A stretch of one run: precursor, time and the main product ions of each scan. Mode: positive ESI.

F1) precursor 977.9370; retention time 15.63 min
(659.286,999) / (977.935,934) / (660.290,346) / (661.294,66)

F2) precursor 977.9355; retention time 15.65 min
(659.286,999) / (977.937,854) / (660.291,343) / (661.294,67)

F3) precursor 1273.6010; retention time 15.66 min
(637.305,999) / (1273.601,626) / (638.308,328) / (581.242,144) / (639.312,73) / (582.249,46)

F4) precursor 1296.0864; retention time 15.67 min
(659.287,999) / (660.290,351) / (1296.085,342) / (977.936,177) / (977.435,141) / (978.437,90) / (661.293,74) / (978.937,36) / (659.786,32)

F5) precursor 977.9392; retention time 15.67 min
(659.287,999) / (977.936,894) / (660.290,371) / (661.293,74)

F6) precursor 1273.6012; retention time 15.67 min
(637.305,999) / (1273.601,647) / (638.308,340) / (581.242,153) / (639.311,64) / (582.247,43)

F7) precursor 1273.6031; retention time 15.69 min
(637.305,999) / (1273.603,442) / (638.309,348) / (581.243,155) / (639.312,66) / (582.246,44)

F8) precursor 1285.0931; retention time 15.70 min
(637.305,999) / (659.287,873) / (1273.602,561) / (638.310,383) / (1274.606,345) / (660.291,327) / (1285.097,270) / (966.947,198) / (966.445,176) / (1275.607,167) / (581.241,126) / (967.451,79) / (661.292,77) / (639.310,74) / (967.953,51)

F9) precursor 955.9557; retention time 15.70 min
(637.304,999) / (638.308,372) / (581.243,260) / (582.246,84) / (639.312,74)

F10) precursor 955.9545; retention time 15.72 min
(637.305,999) / (638.308,373) / (581.244,235) / (639.309,77) / (582.247,73)

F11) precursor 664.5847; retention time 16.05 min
(381.297,999) / (306.276,228) / (382.301,186) / (307.279,37)

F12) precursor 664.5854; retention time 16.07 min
(381.297,999) / (306.276,218) / (382.302,206) / (307.281,45)

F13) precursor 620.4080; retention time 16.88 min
(620.409,999)

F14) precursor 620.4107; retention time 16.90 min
(620.410,999) / (540.006,36)

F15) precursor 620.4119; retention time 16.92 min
(620.410,999) / (540.008,39)

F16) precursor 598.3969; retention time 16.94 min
(598.396,999) / (89.059,40)

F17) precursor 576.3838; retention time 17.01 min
(576.384,999)

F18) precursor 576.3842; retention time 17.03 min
(576.383,999)

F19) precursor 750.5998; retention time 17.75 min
(413.267,999) / (414.270,223) / (301.142,138) / (415.276,36)

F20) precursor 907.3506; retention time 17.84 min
(907.347,999)

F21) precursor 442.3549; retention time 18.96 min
(91.054,999) / (442.353,681) / (350.292,90) / (92.058,73) / (196.144,34)

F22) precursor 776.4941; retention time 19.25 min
(119.086,999) / (776.494,340) / (731.441,106) / (120.090,102) / (129.056,65) / (133.065,64) / (111.044,55) / (91.054,47)

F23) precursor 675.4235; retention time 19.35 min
(675.419,999) / (419.178,13) / (673.446,13) / (263.127,13) / (200.953,11) / (327.225,11) / (119.084,9)

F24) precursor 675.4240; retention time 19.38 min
(675.420,999) / (200.950,36)

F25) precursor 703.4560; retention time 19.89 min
(703.452,999) / (226.950,55)

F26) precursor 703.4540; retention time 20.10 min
(703.454,999) / (263.129,9)

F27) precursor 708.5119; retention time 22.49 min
(495.266,999) / (708.510,895) / (663.452,609) / (551.329,462) / (439.204,269) / (496.269,269) / (664.456,250) / (552.333,205) / (607.389,147) / (665.461,54) / (608.397,47) / (440.211,46) / (497.271,46) / (383.142,33) / (553.337,33)

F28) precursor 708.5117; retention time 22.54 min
(708.510,999) / (495.266,858) / (663.453,660) / (551.328,433) / (496.270,264) / (664.457,249) / (439.204,232) / (552.332,135) / (607.391,125) / (440.211,56) / (608.396,51) / (665.452,47) / (497.273,44) / (383.139,30)

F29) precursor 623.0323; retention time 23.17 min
(623.032,999) / (540.007,639) / (477.989,392) / (393.970,334) / (475.993,264) / (331.954,261) / (558.018,239) / (455.989,225) / (413.978,189)

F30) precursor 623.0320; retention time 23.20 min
(623.032,999) / (540.007,837) / (475.994,359) / (477.992,340) / (393.971,335) / (331.957,310) / (413.978,277)

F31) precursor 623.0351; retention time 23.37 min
(623.031,999) / (540.006,812) / (477.988,461) / (393.971,279) / (558.018,268) / (331.954,251) / (413.980,247) / (455.988,234) / (415.975,196) / (475.994,184) / (289.942,155) / (125.991,137)

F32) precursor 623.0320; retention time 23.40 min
(623.031,999) / (540.005,735) / (477.989,433) / (393.971,342) / (455.990,308) / (475.990,269) / (331.952,261) / (558.017,231) / (413.977,192) / (415.972,192) / (351.961,135)

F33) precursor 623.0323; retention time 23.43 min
(623.031,999) / (540.007,670) / (477.989,385) / (393.972,357) / (331.954,254) / (558.016,243) / (413.978,234) / (475.997,219) / (455.990,218) / (415.974,215) / (289.945,205) / (351.961,189) / (269.937,110)

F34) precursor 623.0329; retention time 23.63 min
(623.030,999) / (540.005,900) / (393.971,491) / (477.990,434) / (475.995,319) / (558.018,299) / (413.978,284) / (455.989,250) / (331.952,213) / (289.943,202) / (415.974,201) / (351.961,187) / (125.992,149) / (291.940,141) / (269.938,117)

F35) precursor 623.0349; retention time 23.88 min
(623.032,999) / (540.007,689) / (477.990,392) / (393.971,360) / (558.016,262) / (455.990,256) / (475.996,251) / (413.980,251) / (415.972,209) / (289.945,194) / (331.956,180) / (290.927,127) / (541.011,119) / (351.963,117) / (125.993,110) / (352.947,108)

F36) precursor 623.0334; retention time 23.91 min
(623.033,999) / (540.008,614) / (477.991,362) / (393.972,355) / (455.989,228) / (289.944,216) / (331.955,214) / (558.019,210) / (413.977,204) / (475.994,199) / (415.974,176) / (351.961,126) / (457.989,110) / (290.926,99) / (125.991,88)

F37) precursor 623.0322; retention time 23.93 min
(623.032,999) / (540.005,726) / (477.989,406) / (393.971,339) / (475.995,291) / (558.016,250) / (455.988,235) / (331.955,234) / (415.972,191) / (351.959,139) / (333.950,117) / (373.964,101) / (289.944,101) / (125.992,99)

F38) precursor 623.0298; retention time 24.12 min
(623.033,999) / (540.008,843) / (393.970,501) / (477.991,474) / (558.017,343) / (475.995,338) / (331.954,262) / (455.985,237)

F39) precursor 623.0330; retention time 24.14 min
(623.033,999) / (540.005,666) / (393.970,341) / (477.988,320) / (455.994,314) / (331.955,288) / (475.995,272) / (413.980,243) / (289.944,236) / (415.973,223) / (558.017,217) / (125.991,192)

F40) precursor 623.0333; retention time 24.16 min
(623.032,999) / (540.006,739) / (477.990,484) / (393.969,304) / (413.977,300) / (351.960,267) / (331.955,231) / (125.991,210)

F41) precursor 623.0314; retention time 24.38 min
(623.031,999) / (540.007,620) / (393.974,339) / (475.999,318) / (413.977,298) / (477.988,296) / (331.953,254) / (455.987,231) / (558.016,227)

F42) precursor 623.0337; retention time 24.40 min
(623.031,999) / (540.006,717) / (477.987,381) / (393.971,311) / (351.959,242)

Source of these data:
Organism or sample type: Burkholderia cenocepacia
Instrument: impact II
Preparation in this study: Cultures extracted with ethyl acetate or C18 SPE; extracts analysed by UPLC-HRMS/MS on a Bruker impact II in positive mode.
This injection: medium: synthetic CF sputum medium (SCFM2); strain: K56-2; genotype: wild type; method: positive mode, impact II
Project: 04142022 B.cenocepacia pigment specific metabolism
